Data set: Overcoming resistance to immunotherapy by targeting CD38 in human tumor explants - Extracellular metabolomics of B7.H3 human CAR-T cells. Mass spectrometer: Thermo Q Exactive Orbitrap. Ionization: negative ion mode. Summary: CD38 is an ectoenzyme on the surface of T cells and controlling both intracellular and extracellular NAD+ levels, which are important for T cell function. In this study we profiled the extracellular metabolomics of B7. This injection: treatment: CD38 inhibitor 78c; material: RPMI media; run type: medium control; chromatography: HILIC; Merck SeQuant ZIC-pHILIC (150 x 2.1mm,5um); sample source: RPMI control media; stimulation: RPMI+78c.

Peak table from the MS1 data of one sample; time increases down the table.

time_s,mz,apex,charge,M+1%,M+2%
440,266.029,2.6e5,-,-,-
441,118.051,3.4e5,-,-,-
441,318.932,2.9e5,-,-,-
441,130.998,2.6e5,-,-,-
444,100.985,9.0e5,-,-,-
444,156.078,4.4e5,-,-,-
444,318.063,3.3e5,-,-,-
444,235.034,2.5e5,-,-,-
445,293.997,1.5e6,-,-,-
445,391.032,7.9e5,-,-,-
445,100.040,6.0e5,-,-,-
445,115.053,4.7e5,-,-,-
445,391.088,3.9e5,-,-,-
445,251.003,3.8e5,-,-,-
446,137.035,4.8e5,-,-,-
446,283.264,2.4e5,-,-,-
447,228.051,1.2e6,-,-,-
447,371.974,8.2e5,-,-,-
447,361.077,4.9e5,1,20,-
447,390.981,3.7e5,-,-,-
447,239.140,2.9e5,-,-,-
448,166.054,1.4e6,-,-,-
448,303.035,9.8e5,-,-,-
448,461.074,8.8e5,1,26,-
448,350.078,3.7e5,-,-,-
448,460.077,2.4e5,-,-,-
449,153.067,1.6e6,1,8,-
449,351.074,1.4e6,1,12,-
449,154.947,1.2e6,-,-,-
449,232.924,1.1e6,-,-,-
449,201.004,4.1e5,-,-,-
449,575.108,3.7e5,-,-,-
449,173.957,3.1e5,-,-,-
449,246.081,3.1e5,-,-,-
449,258.061,2.9e5,-,-,-
449,181.061,2.6e5,-,-,-
450,183.077,1.2e6,1,14,11
450,287.040,7.2e5,-,-,-
450,359.062,5.9e5,-,-,-
452,249.061,2.0e6,1,10,-
452,187.108,4.3e5,-,-,-
452,182.046,3.8e5,-,-,-
452,465.105,3.8e5,-,-,-
452,162.056,2.6e5,-,-,-
452,525.116,2.5e5,-,-,-
453,265.056,1.1e6,1,15,-
453,201.088,7.8e5,-,-,-
453,340.052,3.9e5,-,-,-
453,159.030,3.7e5,-,-,-
453,269.041,3.4e5,-,-,-
453,307.112,3.1e5,-,-,-
453,182.093,3.0e5,-,-,-
453,415.116,2.8e5,-,-,-
454,420.119,1.2e6,-,-,-
454,237.124,8.4e5,-,-,-
454,333.012,5.8e5,-,-,-
454,198.954,5.5e5,-,-,-
454,311.115,5.4e5,-,-,-
454,391.154,4.2e5,-,-,-
454,107.036,4.0e5,-,-,-
454,183.041,3.7e5,-,-,-
454,332.135,3.7e5,-,-,-
454,276.044,2.9e5,-,-,-
454,331.091,2.9e5,-,-,-
454,177.057,2.7e5,-,-,-
455,531.115,2.0e6,1,22,-
455,259.045,1.6e6,-,-,-
455,141.019,1.3e6,-,-,-
455,364.039,1.2e6,-,-,-
455,399.096,9.9e5,1,21,-
455,442.016,8.1e5,-,-,-
455,255.034,6.7e5,-,-,-
455,260.053,6.5e5,-,-,-
455,218.022,6.4e5,-,-,-
455,453.088,5.8e5,1,19,-
455,169.014,5.4e5,-,-,-
455,530.119,5.4e5,-,-,-
455,361.140,4.6e5,-,-,-
455,586.179,4.5e5,-,-,-
455,212.075,3.8e5,-,-,-
455,183.029,3.7e5,-,-,-
455,294.179,3.4e5,-,-,-
456,252.087,9.9e5,1,28,-
456,119.050,8.9e5,-,-,-
456,287.058,7.9e5,-,-,-
456,257.030,7.7e5,-,-,-
456,153.019,7.6e5,-,-,-
456,185.056,7.2e5,-,-,-
456,181.063,6.0e5,-,-,-
456,352.088,4.6e5,1,22,48
456,339.110,4.1e5,-,-,-
456,123.902,4.0e5,-,-,-
456,349.077,3.8e5,-,-,-
456,440.119,2.8e5,-,-,-
456,464.118,2.6e5,-,-,-
456,233.066,2.6e5,-,-,-
456,285.073,2.5e5,-,-,-
457,163.040,1.7e6,-,-,-
457,189.090,8.2e5,-,-,-
457,393.149,8.0e5,-,-,-
457,405.104,6.0e5,-,-,-
457,242.041,4.4e5,-,-,-
457,189.076,4.2e5,-,-,-
457,301.067,3.9e5,-,-,-
457,139.051,3.4e5,-,-,-
457,379.122,2.8e5,-,-,-
457,220.046,2.8e5,-,-,-
457,298.056,2.6e5,-,-,-
458,168.078,2.0e6,1,10,-
458,354.032,1.6e6,1,13,-
458,264.077,1.4e6,-,-,-
458,286.053,1.2e6,2,32,-
458,261.072,4.0e5,-,-,-
458,215.039,3.8e5,-,-,-
458,134.061,2.4e5,-,-,-
460,573.115,2.4e6,1,26,-
460,207.996,6.6e5,-,-,-
460,285.974,5.8e5,-,-,-
460,364.948,4.5e5,-,-,-
460,469.083,2.8e5,-,-,-
460,520.989,2.5e5,-,-,-
460,287.969,2.4e5,-,-,-
461,208.993,2.3e6,-,-,-
461,286.970,2.3e6,-,-,-
461,233.047,2.0e6,-,-,-
461,374.078,1.7e6,-,-,-
461,218.035,1.4e6,-,-,-
461,304.980,1.1e6,1,12,-
461,170.046,6.5e5,-,-,-
461,232.050,4.6e5,-,-,-
461,303.984,3.0e5,-,-,-
461,249.042,2.8e5,-,-,-
461,80.012,2.8e5,-,-,-
462,393.092,8.1e5,-,-,-
462,278.068,7.8e5,-,-,-
462,215.067,6.7e5,-,-,-
462,476.104,5.7e5,-,-,-
462,291.072,4.4e5,-,-,-
462,258.920,4.3e5,-,-,-
462,328.048,3.7e5,-,-,-
462,178.051,3.3e5,-,-,-
462,283.057,3.2e5,-,-,-
462,391.068,2.9e5,-,-,-
462,203.037,2.6e5,-,-,-
463,345.083,3.0e5,-,-,-
464,406.062,5.0e5,1,26,-
464,460.090,4.6e5,-,-,-
464,429.078,2.6e5,-,-,-
465,305.032,5.4e5,-,-,-
465,405.079,4.9e5,-,-,-
465,387.056,4.1e5,-,-,-
465,371.987,3.9e5,-,-,-
465,533.162,3.3e5,-,-,-
465,224.002,3.0e5,-,-,-
467,304.048,1.4e6,-,-,-
467,294.009,4.8e5,-,-,-
467,122.975,2.5e5,-,-,-
467,196.061,2.5e5,-,-,-
468,142.014,1.2e6,-,-,-
468,364.001,6.8e5,-,-,-
468,364.052,3.4e5,-,-,-
468,390.048,2.9e5,-,-,-
469,300.039,1.3e6,-,-,-
469,381.078,1.3e6,1,13,-
469,330.046,4.1e5,-,-,-
469,303.051,3.9e5,-,-,-
469,402.085,3.6e5,-,-,-
469,475.019,2.4e5,-,-,-
470,382.062,7.0e5,-,-,-
470,235.045,6.1e5,-,-,-
470,222.098,3.4e5,-,-,-
470,127.040,2.6e5,-,-,-
470,360.130,2.4e5,-,-,-
470,194.905,2.3e5,-,-,-
471,233.030,2.1e6,1,10,-
471,360.011,8.2e5,-,-,-
471,438.984,3.2e5,-,-,-
472,71.014,1.9e6,-,-,-
472,170.997,1.3e6,-,-,-
472,439.090,1.2e6,1,16,-
472,131.018,7.8e5,-,-,-
472,573.075,6.8e5,-,-,-
472,322.077,4.0e5,-,-,-
472,530.168,2.4e5,-,-,-
473,135.045,1.6e6,-,-,-
473,421.079,1.6e6,1,16,-
473,448.114,1.5e6,-,-,-
473,231.062,9.2e5,-,-,-
473,227.078,6.7e5,-,-,-
473,397.042,6.1e5,-,-,-
473,571.075,5.6e5,-,-,-
473,127.999,5.0e5,-,-,-
473,465.105,5.0e5,-,-,-
473,397.116,4.4e5,-,-,-
473,395.100,4.0e5,-,-,-
473,365.090,3.5e5,-,-,-
473,396.046,3.4e5,-,-,-
473,531.127,3.3e5,-,-,-
473,365.072,3.2e5,-,-,-
473,438.093,3.1e5,-,-,-
473,115.020,3.0e5,-,-,-
475,187.024,1.9e6,1,6,-
475,261.109,8.3e5,-,-,-
475,218.030,6.6e5,-,-,-
475,229.035,5.1e5,-,-,-
475,406.079,4.9e5,-,-,-
475,371.046,4.1e5,-,-,-
475,420.083,4.0e5,-,-,-
475,480.120,4.0e5,-,-,-
475,290.051,3.1e5,-,-,-
475,394.099,2.7e5,-,-,-
476,549.055,1.0e6,-,-,-
476,350.089,7.5e5,-,-,-
476,352.093,3.1e5,-,-,-
476,425.110,3.1e5,-,-,-
476,167.970,2.5e5,-,-,-
477,468.104,2.1e6,-,-,-
477,337.094,1.5e6,1,13,-
477,364.069,9.9e5,-,-,-
477,307.084,6.8e5,-,-,-
477,396.095,5.9e5,-,-,-
477,572.078,4.3e5,-,-,-
477,444.086,3.8e5,-,-,-
477,657.151,3.5e5,-,-,-
477,377.072,3.3e5,-,-,-
477,209.030,3.1e5,-,-,-
477,348.062,3.1e5,-,-,-
477,392.080,2.9e5,-,-,-
477,403.116,2.8e5,-,-,-
477,491.084,2.8e5,-,-,-
477,478.100,2.8e5,-,-,-
477,278.981,2.6e5,-,-,-
478,119.035,2.4e6,-,-,-
478,348.074,2.1e6,-,-,-
478,282.033,2.0e6,-,-,-
478,378.072,1.7e6,-,-,-
478,367.069,1.6e6,1,20,-
478,367.081,1.3e6,-,-,-
478,151.996,1.2e6,-,-,-
478,153.017,1.1e6,-,-,-
478,547.167,1.1e6,1,24,-
478,317.051,1.0e6,-,-,-
478,481.117,9.6e5,-,-,-
478,463.092,7.9e5,-,-,-
478,393.083,7.0e5,-,-,-
478,234.061,6.0e5,-,-,-
478,422.111,5.5e5,-,-,-
478,320.079,5.4e5,-,-,-
478,288.053,4.0e5,-,-,-
478,115.020,4.0e5,-,-,-
478,366.085,3.9e5,-,-,-
478,380.088,3.8e5,-,-,-
478,395.084,3.5e5,-,-,-
478,371.083,3.4e5,-,-,-
478,327.038,3.1e5,-,-,-
478,169.098,3.0e5,-,-,-
478,291.083,3.0e5,-,-,-
478,446.085,2.5e5,-,-,-
478,392.101,2.3e5,-,-,-
478,482.132,2.3e5,-,-,-
478,437.110,2.3e5,-,-,-
479,471.078,2.2e6,-,-,-
479,215.032,2.1e6,-,-,-
479,85.029,1.6e6,-,-,-
479,149.045,1.2e6,-,-,-
479,162.041,9.9e5,-,-,-
479,217.029,7.0e5,-,-,-
479,103.999,6.0e5,-,-,-
479,95.014,5.1e5,-,-,-
479,366.072,4.3e5,-,-,-
479,375.091,4.3e5,-,-,-
479,336.098,3.7e5,-,-,-
479,594.090,3.7e5,-,-,-
479,659.130,3.1e5,-,-,-
479,99.045,3.0e5,-,-,-
479,242.051,3.0e5,-,-,-
479,453.105,3.0e5,-,-,-
479,480.103,2.8e5,-,-,-
479,305.000,2.7e5,-,-,-
479,273.092,2.7e5,-,-,-
479,411.068,2.6e5,-,-,-
480,349.058,1.1e6,-,-,-
480,411.094,6.3e5,-,-,-
480,91.778,4.6e5,-,-,-
480,276.077,4.4e5,-,-,-
480,546.171,3.1e5,-,-,-
480,273.025,3.0e5,-,-,-
480,204.056,2.9e5,-,-,-
481,403.060,2.5e6,-,-,-
481,394.079,1.9e6,-,-,-
481,377.088,1.8e6,-,-,-
481,492.103,1.5e6,-,-,-
481,566.135,2.5e5,-,-,-
483,445.082,1.5e6,-,-,-
483,293.051,1.4e6,1,13,-
483,277.073,1.4e6,1,15,-
483,262.056,1.3e6,-,-,-
483,470.082,9.7e5,-,-,-
483,511.110,9.3e5,-,-,-
483,187.042,6.6e5,-,-,-
483,308.098,6.4e5,-,-,-
483,347.078,6.0e5,-,-,-
483,83.014,5.9e5,-,-,-
483,553.160,5.5e5,-,-,-
483,277.086,5.0e5,-,-,-
483,148.991,4.1e5,-,-,-
483,163.113,4.1e5,-,-,-
483,284.032,4.1e5,-,-,-
483,447.095,4.0e5,-,-,-
483,472.080,3.9e5,-,-,-
483,396.083,3.8e5,-,-,-
483,206.030,3.8e5,-,-,-
483,423.095,3.5e5,-,-,-
483,550.057,3.5e5,-,-,-
483,393.102,3.3e5,-,-,-
483,359.119,3.0e5,-,-,-
483,435.095,2.8e5,-,-,-
483,269.087,2.7e5,-,-,-
483,757.203,2.6e5,-,-,-
483,132.019,2.5e5,-,-,-
483,360.046,2.3e5,-,-,-
484,352.105,2.4e6,1,14,-
484,272.088,2.3e6,-,-,-
484,131.035,2.0e6,-,-,-
484,397.079,1.3e6,1,21,-
484,205.052,1.1e6,-,-,-
484,379.087,9.8e5,-,-,-
484,511.128,8.1e5,1,25,-
484,351.109,6.2e5,-,-,-
484,434.110,5.9e5,-,-,-
484,510.130,5.8e5,-,-,-
484,548.059,5.4e5,-,-,-
484,580.130,4.8e5,-,-,-
484,284.039,4.8e5,-,-,-
484,115.040,4.3e5,-,-,-
484,112.051,3.7e5,-,-,-
484,496.054,3.0e5,-,-,-
484,283.068,2.8e5,-,-,-
484,419.034,2.8e5,-,-,-
484,285.033,2.6e5,-,-,-
484,681.152,2.4e5,-,-,-
485,125.024,1.6e6,-,-,-
485,481.100,7.2e5,-,-,-
485,97.029,4.6e5,-,-,-
485,200.104,4.6e5,-,-,-
485,164.056,4.2e5,-,-,-
485,80.965,2.9e5,-,-,-
485,180.015,2.4e5,-,-,-
485,227.103,2.3e5,-,-,-
486,359.042,1.5e6,-,-,-
486,123.056,1.2e6,-,-,-
486,126.999,4.9e5,-,-,-
486,171.001,3.8e5,-,-,-
486,404.064,3.6e5,-,-,-
486,349.094,3.4e5,-,-,-
486,171.041,3.0e5,-,-,-
486,321.063,2.9e5,-,-,-
487,255.062,1.3e6,1,11,-
487,95.980,1.2e6,-,-,-
487,450.104,9.2e5,1,26,-
487,162.049,6.2e5,-,-,-
487,295.079,6.2e5,-,-,-
487,358.046,4.6e5,-,-,-
487,391.068,3.7e5,-,-,-
487,427.052,3.1e5,-,-,-
487,72.993,2.9e5,-,-,-
487,127.010,2.4e5,-,-,-
488,102.056,1.7e6,-,-,-
488,153.067,1.6e6,-,-,-
488,76.970,1.4e6,-,-,-
488,146.082,4.9e5,-,-,-
488,285.025,4.8e5,-,-,-
488,124.988,4.0e5,-,-,-
488,121.040,4.0e5,-,-,-
488,499.141,3.3e5,-,-,-
488,335.078,3.2e5,-,-,-
488,172.001,3.1e5,-,-,-
488,87.045,3.0e5,-,-,-
488,308.079,3.0e5,-,-,-
488,204.999,2.7e5,-,-,-
488,225.040,2.4e5,-,-,-
490,360.062,7.2e5,-,-,-
490,539.122,5.8e5,-,-,-
490,91.022,4.8e5,-,-,-
490,375.056,3.7e5,-,-,-
490,580.258,3.5e5,-,-,-
490,227.067,2.8e5,-,-,-
491,478.137,8.2e5,1,20,-
491,616.087,5.5e5,-,-,-
491,189.004,4.6e5,-,-,-
491,538.125,3.7e5,-,-,-
491,454.051,2.8e5,-,-,-
491,504.079,2.4e5,-,-,-
492,190.072,1.1e6,-,-,-
492,343.088,5.7e5,-,-,-
492,447.061,4.6e5,-,-,-
492,533.024,4.0e5,-,-,-
492,269.047,2.5e5,-,-,-
492,416.014,2.5e5,-,-,-
492,477.140,2.4e5,-,-,-
